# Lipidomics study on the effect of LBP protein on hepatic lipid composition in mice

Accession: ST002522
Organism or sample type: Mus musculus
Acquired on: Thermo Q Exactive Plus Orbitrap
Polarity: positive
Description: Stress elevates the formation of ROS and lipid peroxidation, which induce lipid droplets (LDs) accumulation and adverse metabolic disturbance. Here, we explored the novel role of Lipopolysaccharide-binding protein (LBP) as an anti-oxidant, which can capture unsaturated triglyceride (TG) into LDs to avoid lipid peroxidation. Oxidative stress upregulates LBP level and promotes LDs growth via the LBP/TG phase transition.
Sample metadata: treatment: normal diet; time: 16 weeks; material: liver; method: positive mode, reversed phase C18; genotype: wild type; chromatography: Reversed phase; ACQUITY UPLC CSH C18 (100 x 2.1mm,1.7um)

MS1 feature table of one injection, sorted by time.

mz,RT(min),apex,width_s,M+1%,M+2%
250.179,1.10,3.8e5,8,-,-
315.158,1.10,3.6e5,9,-,-
873.734,1.10,2.9e5,45,-,-
282.229,1.10,2.8e5,9,-,-
330.159,1.10,2.5e5,16,-,-
277.202,1.10,2.4e5,8,-,-
290.270,1.10,2.4e5,9,-,-
901.764,1.10,2.0e5,8,-,-
872.720,1.10,1.7e5,11,-,-
330.979,1.10,1.4e5,7,-,-
299.185,1.10,1.1e5,5,-,-
318.901,1.12,3.7e5,16,-,-
302.927,1.12,3.1e5,14,-,-
361.200,1.12,2.1e5,7,-,-
419.269,1.12,2.0e5,9,-,-
267.124,1.12,1.9e5,8,-,-
340.271,1.12,1.7e5,11,-,-
405.227,1.12,1.7e5,5,-,-
211.170,1.12,1.5e5,14,-,-
285.207,1.12,1.4e5,8,-,-
894.705,1.12,1.3e5,11,-,-
281.176,1.12,1.1e5,18,-,-
326.210,1.15,1.1e6,9,20,-
228.197,1.15,1.0e6,11,14,-
222.989,1.15,7.0e5,24,-,-
317.174,1.15,4.6e5,9,-,-
279.218,1.15,4.2e5,9,-,-
296.244,1.15,3.0e5,9,-,-
350.210,1.15,2.7e5,11,-,-
290.848,1.15,2.2e5,15,-,-
488.303,1.15,2.1e5,9,-,-
421.319,1.15,2.0e5,11,-,-
362.927,1.15,1.5e5,14,-,-
664.470,1.15,1.5e5,5,-,-
243.124,1.15,1.1e5,41,-,-
554.812,1.15,9.1e4,8,-,-
250.914,1.15,6.6e4,12,-,-
479.361,1.17,6.6e5,9,35,-
414.217,1.17,5.3e5,9,-,-
291.218,1.17,2.2e5,8,-,-
474.287,1.17,2.1e5,11,-,-
329.174,1.17,2.0e5,10,-,-
437.195,1.17,1.4e5,7,-,-
449.351,1.17,1.3e5,11,-,-
789.470,1.17,1.3e5,5,-,-
493.342,1.17,1.2e5,12,-,-
486.825,1.17,1.2e5,12,-,-
362.219,1.17,9.8e4,10,-,-
211.134,1.17,9.5e4,7,-,-
213.186,1.17,7.0e4,12,-,-
206.887,1.17,6.7e4,14,-,-
254.213,1.17,6.1e4,8,-,-
208.974,1.17,5.9e4,10,-,-
502.319,1.19,2.8e5,12,-,-
516.335,1.19,2.1e5,8,-,-
281.139,1.19,1.6e5,11,-,-
375.216,1.19,1.6e5,8,-,-
293.233,1.19,1.6e5,10,-,-
284.138,1.19,1.3e5,19,-,-
334.875,1.21,2.1e5,15,-,-
447.253,1.21,1.7e5,11,-,-
354.286,1.21,1.5e5,10,-,-
352.226,1.21,1.5e5,16,-,-
308.872,1.21,9.3e4,8,-,-
223.134,1.21,8.9e4,55,-,-
328.322,1.21,8.2e4,31,-,-
444.311,1.21,7.8e4,10,-,-
270.244,1.21,7.0e4,19,-,-
237.149,1.21,6.8e4,26,-,-
355.265,1.24,3.4e5,11,36,-
310.260,1.24,1.5e5,12,-,-
459.251,1.24,1.1e5,10,-,-
570.249,1.24,1.1e5,11,-,-
384.310,1.24,1.0e5,7,-,-
374.939,1.24,8.5e4,15,-,-
231.990,1.24,7.0e4,18,-,-
344.281,1.24,6.4e4,24,-,-
295.192,1.24,5.6e4,27,-,-
426.323,1.26,1.1e6,11,30,-
373.275,1.26,4.4e5,11,24,-
331.189,1.26,1.8e5,11,-,-
294.184,1.26,1.5e5,10,-,-
212.843,1.26,1.2e5,16,-,-
228.270,1.26,1.0e5,18,-,-
328.249,1.26,1.0e5,14,-,-
317.917,1.26,5.9e4,8,-,-
329.270,1.26,5.7e4,24,-,-
356.257,1.28,4.9e5,10,-,-
400.284,1.28,2.4e5,11,-,-
760.588,1.28,1.8e5,15,-,-
354.242,1.28,1.7e5,11,-,-
340.284,1.28,1.6e5,7,-,-
786.603,1.28,1.3e5,16,-,-
294.244,1.28,1.0e5,24,-,-
256.228,1.28,9.8e4,11,-,-
806.573,1.28,8.7e4,15,-,-
225.113,1.28,7.9e4,12,-,-
810.604,1.28,7.5e4,14,-,-
760.224,1.28,7.0e4,23,-,-
307.228,1.28,6.7e4,20,-,-
302.234,1.28,6.5e4,22,-,-
380.872,1.28,5.7e4,16,-,-
337.215,1.28,5.4e4,10,-,-
312.231,1.31,1.6e5,5,-,-
321.132,1.31,1.1e5,20,-,-
381.253,1.31,8.8e4,7,-,-
277.106,1.31,6.7e4,18,-,-
312.254,1.31,5.8e4,19,-,-
267.160,1.33,7.5e4,19,-,-
287.223,1.33,6.7e4,15,-,-
332.200,1.33,6.6e4,12,-,-
351.195,1.33,5.6e4,14,-,-
286.312,1.33,5.4e4,8,-,-
380.097,1.35,5.6e5,5,-,-
798.544,1.35,1.3e5,11,-,-
759.576,1.35,6.4e4,16,-,-
519.410,1.35,5.6e4,11,-,-
244.265,1.37,2.7e5,14,-,-
272.260,1.37,2.5e5,9,-,-
341.270,1.37,7.0e4,12,-,-
796.529,1.40,1.2e5,22,42,-
681.245,1.40,9.9e4,9,-,-
608.242,1.40,8.8e4,15,-,-
697.219,1.40,8.5e4,8,-,-
361.275,1.42,9.5e5,12,24,-
570.285,1.42,9.3e5,16,30,8
580.283,1.42,8.7e5,11,30,11
621.307,1.42,8.4e5,12,35,-
603.296,1.42,2.8e5,12,34,-
659.263,1.42,2.8e5,11,34,-
638.334,1.42,2.6e5,12,35,-
643.289,1.42,1.6e5,13,-,-
597.306,1.42,8.8e4,9,-,-
925.762,1.42,6.3e4,15,-,-
592.267,1.42,6.0e4,9,-,-
364.898,1.42,5.9e4,22,-,-
500.280,1.44,2.0e5,12,32,-
304.286,1.44,1.2e5,11,-,-
584.241,1.44,9.4e4,12,-,-
406.273,1.44,8.7e4,15,-,-
434.238,1.44,5.2e4,5,-,-
290.285,1.46,3.3e5,11,23,-
337.275,1.46,1.9e5,13,-,-
564.308,1.46,8.3e4,16,-,-
216.016,1.46,5.1e4,16,-,-
336.231,1.49,4.1e5,15,23,-
346.333,1.49,2.4e5,11,20,-
522.286,1.49,5.8e4,11,-,-
427.078,1.49,5.5e4,7,-,-
468.392,1.49,5.3e4,13,-,-
302.306,1.51,6.5e5,12,21,-
509.290,1.51,1.8e5,12,-,-
530.267,1.51,8.0e4,12,-,-
440.339,1.51,7.6e4,9,-,-
272.231,1.51,6.0e4,13,-,-
334.215,1.53,4.0e5,23,21,-
540.309,1.53,1.8e5,13,32,-
674.286,1.53,1.7e5,12,31,-
690.260,1.53,1.1e5,8,-,-
492.310,1.53,8.0e4,13,-,-
237.222,1.53,7.1e4,23,-,-
343.249,1.53,6.5e4,20,-,-
506.267,1.55,5.1e5,9,25,-
296.259,1.55,3.7e5,16,27,-
532.386,1.55,2.1e5,14,36,-
363.291,1.55,1.7e5,12,-,-
623.320,1.55,1.3e5,13,-,-
476.279,1.55,1.3e5,9,-,-
576.413,1.55,9.2e4,8,-,-
341.317,1.55,8.4e4,8,-,-
267.173,1.55,5.8e4,7,-,-
265.145,1.55,5.6e4,16,-,-
345.265,1.55,5.1e4,15,-,-
317.116,1.57,1.0e6,10,17,-
301.142,1.57,4.6e5,10,22,-
324.218,1.57,2.1e5,13,-,-
490.293,1.57,1.5e5,16,-,-
318.242,1.57,1.1e5,8,-,-
549.281,1.57,9.9e4,13,-,-
516.392,1.57,9.1e4,30,-,-
506.326,1.57,8.3e4,8,-,-
553.317,1.57,7.9e4,8,-,-
348.923,1.57,7.9e4,13,-,-
344.244,1.57,7.4e4,22,-,-
221.118,1.57,7.0e4,19,-,-
468.311,1.60,8.7e5,13,31,-
488.361,1.60,2.7e5,12,36,-
564.251,1.60,2.7e5,12,30,-
472.365,1.60,1.1e5,5,-,-
666.259,1.60,1.0e5,8,-,-
282.252,1.60,1.0e5,41,-,-
209.082,1.60,6.9e4,9,-,-
444.334,1.62,3.5e5,10,33,-
642.259,1.62,1.2e5,10,-,-
278.249,1.62,1.0e5,25,-,-
257.139,1.62,8.1e4,40,-,-
548.277,1.64,3.9e5,10,-,-
205.087,1.64,3.0e5,18,-,-
1101.632,1.64,1.7e5,6,-,-
421.237,1.64,1.5e5,10,-,-
385.275,1.64,1.3e5,10,-,-
308.092,1.64,1.3e5,96,-,-
634.313,1.64,1.1e5,12,-,-
405.262,1.64,1.1e5,10,-,-
307.191,1.64,1.1e5,25,-,-
554.290,1.64,7.1e4,9,-,-
239.165,1.64,7.0e4,43,-,-
330.302,1.64,7.0e4,27,-,-
436.344,1.64,6.4e4,34,-,-
540.252,1.66,4.3e5,12,-,-
555.295,1.66,4.2e5,12,-,-
448.344,1.66,3.1e5,9,33,-
400.307,1.66,2.4e5,10,-,-
1085.660,1.66,2.2e5,8,58,-
650.286,1.66,2.2e5,12,-,-
280.236,1.66,1.9e5,477,-,-
329.234,1.66,1.6e5,180,-,-
281.212,1.66,1.5e5,45,-,-
1077.633,1.66,1.5e5,9,-,-
356.280,1.66,1.5e5,8,-,-
628.294,1.66,1.4e5,10,-,-
611.316,1.66,1.2e5,13,-,-
921.733,1.66,1.1e5,17,-,-
237.186,1.66,1.1e5,33,-,-
548.297,1.66,1.1e5,24,-,-
296.057,1.66,9.7e4,9,-,-
383.280,1.66,9.3e4,6,-,-
233.191,1.66,9.1e4,22,-,-
628.555,1.66,7.6e4,25,-,-
223.989,1.66,7.5e4,6,-,-
230.140,1.66,7.2e4,14,-,-
398.328,1.66,6.7e4,12,-,-
760.588,1.68,8.6e5,9,-,-
782.572,1.68,8.1e5,9,-,-
291.071,1.68,7.0e5,39,-,-
573.305,1.68,3.6e5,12,27,-
784.585,1.68,2.9e5,8,-,-
579.391,1.68,1.7e5,10,-,-
870.707,1.68,1.4e5,14,-,-
265.217,1.68,1.2e5,40,-,-
350.255,1.68,1.0e5,20,-,-
527.161,1.68,9.3e4,22,-,-
214.254,1.68,9.1e4,8,-,-
226.181,1.68,8.4e4,9,-,-
490.820,1.68,7.8e4,21,-,-
626.286,1.70,3.5e5,12,31,-
1061.659,1.70,2.2e5,10,93,-
546.259,1.70,1.9e5,12,-,-
562.233,1.70,1.8e5,10,-,-
291.197,1.70,1.7e5,48,-,-
595.288,1.70,1.2e5,10,-,-
623.443,1.70,1.1e5,9,-,-
520.555,1.70,1.0e5,7,-,-
279.648,1.70,9.4e4,14,-,-
341.270,1.70,8.8e4,16,-,-
290.270,1.70,6.9e4,12,-,-
274.166,1.70,6.2e4,30,-,-
201.113,1.70,5.2e4,16,-,-
365.107,1.72,8.0e5,50,-,-
524.277,1.72,7.4e5,12,37,-
452.279,1.72,6.7e5,12,24,-
523.351,1.72,4.6e5,13,-,-
610.312,1.72,3.1e5,13,-,-
424.344,1.72,2.6e5,10,-,-
871.716,1.72,2.1e5,14,-,-
571.361,1.72,1.7e5,15,-,-
556.300,1.72,1.2e5,9,-,-
923.749,1.72,1.0e5,9,-,-
520.121,1.72,9.7e4,9,-,-
258.099,1.72,9.0e4,12,-,-
516.251,1.72,8.8e4,11,-,-
474.261,1.72,8.1e4,9,-,-
229.108,1.72,6.8e4,17,-,-
313.202,1.72,6.7e4,16,-,-
253.012,1.72,6.3e4,17,-,-
520.283,1.75,4.1e5,9,-,-
581.311,1.75,2.4e5,11,-,-
604.295,1.75,1.9e5,13,-,-
530.291,1.75,1.3e5,8,-,-
301.541,1.75,1.3e5,9,-,-
403.234,1.75,9.3e4,14,-,-
614.184,1.75,6.9e4,19,-,-
336.231,1.77,4.8e5,9,19,-
280.265,1.77,4.7e5,11,-,-
339.291,1.77,3.8e5,15,22,-
320.257,1.77,3.6e5,9,-,-
298.275,1.77,3.5e5,12,17,-
500.277,1.77,2.8e5,12,23,-
498.286,1.77,1.8e5,20,-,-
467.279,1.77,1.5e5,9,-,-
272.296,1.77,1.4e5,14,-,-
253.254,1.77,1.1e5,54,-,-
482.326,1.79,9.9e5,11,26,-
485.290,1.79,1.8e5,9,-,-
227.202,1.79,1.3e5,22,-,-
511.305,1.79,1.1e5,11,-,-
502.376,1.79,6.9e4,15,-,-
522.285,1.79,5.1e4,5,-,-
584.315,1.81,1.0e6,12,36,-
599.322,1.81,2.1e5,11,-,-
343.333,1.81,1.7e5,11,-,-
272.231,1.81,6.2e4,16,-,-
449.268,1.81,5.6e4,7,-,-
760.224,1.84,7.4e4,12,-,-
302.234,1.86,5.9e4,13,-,-
508.342,1.88,6.0e5,15,31,-
546.299,1.88,1.1e5,9,-,-
902.769,1.88,5.5e4,11,-,-
300.291,1.90,2.0e5,12,-,-
318.317,1.90,1.2e5,11,-,-
304.249,1.90,9.5e4,20,-,-
922.739,1.90,6.5e4,9,-,-
398.234,1.90,6.4e4,7,-,-
211.170,1.90,5.4e4,11,-,-
322.273,1.90,5.0e4,8,-,-
505.313,1.93,8.5e4,15,-,-
260.238,1.95,2.7e5,10,-,-
374.364,1.95,1.3e5,8,-,-
688.525,1.95,7.7e4,9,-,-
332.949,1.95,7.3e4,15,-,-
264.962,1.97,7.6e4,19,-,-
368.221,1.97,6.5e4,9,-,-
876.805,1.99,7.6e5,6,53,-
282.280,1.99,5.4e5,12,-,-
330.338,1.99,3.6e5,10,27,-
318.302,1.99,3.6e5,7,-,-
269.089,1.99,1.9e5,4,-,-
852.805,1.99,1.9e5,16,-,-
432.240,1.99,1.5e5,6,-,-
358.369,1.99,1.5e5,37,-,-
610.375,1.99,1.4e5,7,-,-
904.834,1.99,1.3e5,11,-,-
644.498,1.99,9.9e4,7,-,-
424.365,1.99,9.7e4,11,-,-
413.268,1.99,7.7e4,19,-,-
243.020,1.99,7.5e4,7,-,-
432.282,1.99,7.1e4,9,-,-
294.216,1.99,5.8e4,13,-,-
572.373,2.02,1.9e5,12,-,-
556.444,2.02,1.5e5,15,-,-
570.460,2.02,1.3e5,6,-,-
600.470,2.02,1.2e5,8,-,-
658.513,2.02,7.4e4,7,-,-
466.295,2.02,6.7e4,10,-,-
400.343,2.04,2.1e5,11,-,-
496.421,2.04,1.9e5,12,-,-
293.296,2.04,1.6e5,14,-,-
628.553,2.04,8.6e4,16,-,-
1029.633,2.06,6.5e5,8,42,22
478.331,2.06,3.2e5,8,43,-
596.266,2.06,2.2e5,9,-,-
580.363,2.06,1.8e5,24,-,-
648.284,2.06,1.6e5,14,-,-
638.275,2.06,1.5e5,12,-,-
353.270,2.06,1.5e5,453,-,-
210.134,2.06,1.1e5,24,-,-
237.149,2.06,7.4e4,32,-,-
580.295,2.09,9.9e5,12,27,-
991.676,2.09,6.9e5,8,51,-
515.315,2.09,4.6e5,8,55,-
602.285,2.09,4.0e5,9,-,-
555.391,2.09,3.3e5,14,40,-
599.442,2.09,2.6e5,8,-,-
356.354,2.09,2.1e5,15,-,-
1055.649,2.09,1.8e5,9,82,-
775.428,2.09,1.8e5,8,-,-
245.227,2.09,1.7e5,15,-,-
595.259,2.09,1.5e5,8,-,-
716.270,2.09,1.3e5,9,-,-
366.110,2.09,1.2e5,40,-,-
270.215,2.09,1.2e5,37,-,-
438.381,2.09,1.2e5,22,-,-
257.176,2.09,1.1e5,9,-,-
287.223,2.09,1.1e5,26,-,-
328.249,2.09,1.0e5,16,-,-
249.222,2.09,9.9e4,56,-,-
213.149,2.09,8.6e4,9,-,-
297.207,2.09,8.5e4,22,-,-
1039.675,2.11,7.7e5,11,62,23
426.359,2.11,3.0e5,12,-,-
576.282,2.11,2.6e5,9,-,-
1017.692,2.11,2.6e5,8,-,-
616.292,2.11,2.5e5,9,-,-
765.990,2.11,2.2e5,8,67,-
512.417,2.11,1.8e5,15,-,-
314.278,2.11,1.6e5,14,-,-
278.221,2.11,1.3e5,33,-,-
659.253,2.11,1.1e5,8,-,-
223.989,2.11,1.1e5,15,-,-
513.845,2.11,1.0e5,354,-,-
233.227,2.11,6.9e4,22,-,-
468.392,2.13,1.9e5,16,-,-
261.222,2.13,1.5e5,23,-,-
564.317,2.13,1.4e5,11,-,-
299.223,2.13,1.3e5,23,-,-
860.442,2.13,1.3e5,9,-,-
283.228,2.13,1.1e5,23,-,-
281.176,2.13,8.9e4,75,-,-
225.149,2.13,8.9e4,19,-,-
301.544,2.15,4.3e5,9,-,-
